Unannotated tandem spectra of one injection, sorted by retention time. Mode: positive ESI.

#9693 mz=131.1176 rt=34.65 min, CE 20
86.0965 999

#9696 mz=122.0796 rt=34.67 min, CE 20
122.0967 999

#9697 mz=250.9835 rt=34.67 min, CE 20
196.9653 397
223.9774 999
241.9875 758
250.9866 436

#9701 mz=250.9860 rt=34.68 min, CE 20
196.9665 589
223.9762 999
241.9874 800
250.9880 321

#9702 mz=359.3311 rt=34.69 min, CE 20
163.0762 999

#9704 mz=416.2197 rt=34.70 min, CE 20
119.0861 999

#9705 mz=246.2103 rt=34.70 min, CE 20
246.2049 999

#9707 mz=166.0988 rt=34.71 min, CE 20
124.0885 999

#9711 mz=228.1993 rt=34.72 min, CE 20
81.0701 480
83.0858 366
95.0852 999
109.1016 636

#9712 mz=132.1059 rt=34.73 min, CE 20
86.0965 999

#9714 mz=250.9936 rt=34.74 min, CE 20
196.9657 999
223.9775 899
241.9875 930

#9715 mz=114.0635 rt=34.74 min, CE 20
70.0655 999
114.0674 697

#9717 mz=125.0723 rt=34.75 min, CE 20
125.0728 999

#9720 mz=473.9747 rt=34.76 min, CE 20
464.9564 999

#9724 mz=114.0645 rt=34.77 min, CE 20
70.0655 999
114.0672 872

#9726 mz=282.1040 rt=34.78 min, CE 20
73.0296 999

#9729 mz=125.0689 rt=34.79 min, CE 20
125.0721 999

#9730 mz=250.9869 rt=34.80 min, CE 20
196.9655 819
223.9762 999
241.9870 948
250.9876 502

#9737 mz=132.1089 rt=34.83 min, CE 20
86.0965 999

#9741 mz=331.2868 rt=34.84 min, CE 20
91.0539 999
149.0246 351

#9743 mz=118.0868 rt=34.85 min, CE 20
72.0810 999

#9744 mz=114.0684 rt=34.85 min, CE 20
70.0655 727
114.0668 999

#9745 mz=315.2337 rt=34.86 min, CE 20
91.0543 999
315.2315 467

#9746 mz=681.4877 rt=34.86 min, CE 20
607.3945 195
608.3951 94
663.4552 999
664.4565 502
665.4613 133

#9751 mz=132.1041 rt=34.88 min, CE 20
86.0966 999
89.0715 169

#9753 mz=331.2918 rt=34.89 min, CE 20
91.0543 999

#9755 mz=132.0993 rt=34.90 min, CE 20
69.0705 155
72.0444 158
86.0967 999
89.0711 161

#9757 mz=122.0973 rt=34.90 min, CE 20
122.0973 999

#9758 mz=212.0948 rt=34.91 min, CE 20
168.0780 601
212.0961 999

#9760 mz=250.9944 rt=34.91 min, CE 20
196.9659 630
223.9768 999
241.9882 961

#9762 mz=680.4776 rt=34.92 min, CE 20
607.3940 152
663.4549 999
664.4592 407
665.4584 88

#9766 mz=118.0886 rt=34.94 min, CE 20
70.0647 141
72.0807 999

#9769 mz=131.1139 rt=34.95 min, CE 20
84.0814 178
86.0967 999
89.0709 210

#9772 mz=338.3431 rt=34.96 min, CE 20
90.0546 999
338.3409 950

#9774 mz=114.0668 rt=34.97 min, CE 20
70.0651 999
114.0660 629

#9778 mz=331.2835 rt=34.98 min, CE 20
91.0546 999
149.0239 413

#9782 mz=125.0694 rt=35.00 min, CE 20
125.0716 999

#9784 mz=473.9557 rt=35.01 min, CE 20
473.9610 999

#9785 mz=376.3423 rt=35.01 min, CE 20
341.3056 999

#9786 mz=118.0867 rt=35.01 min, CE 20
70.0651 192
72.0812 999

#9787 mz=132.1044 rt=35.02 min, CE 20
86.0962 999

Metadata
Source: Homo sapiens
Instrument: Bruker Impact II QqTOF
Study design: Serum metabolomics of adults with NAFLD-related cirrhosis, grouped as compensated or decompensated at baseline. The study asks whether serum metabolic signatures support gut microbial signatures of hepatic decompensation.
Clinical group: compensated NAFLD-related cirrhosis
Method: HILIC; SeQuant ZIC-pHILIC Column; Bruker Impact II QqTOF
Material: serum
Sample: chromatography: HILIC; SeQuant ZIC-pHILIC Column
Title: Cirrhosis-related metabolomics study
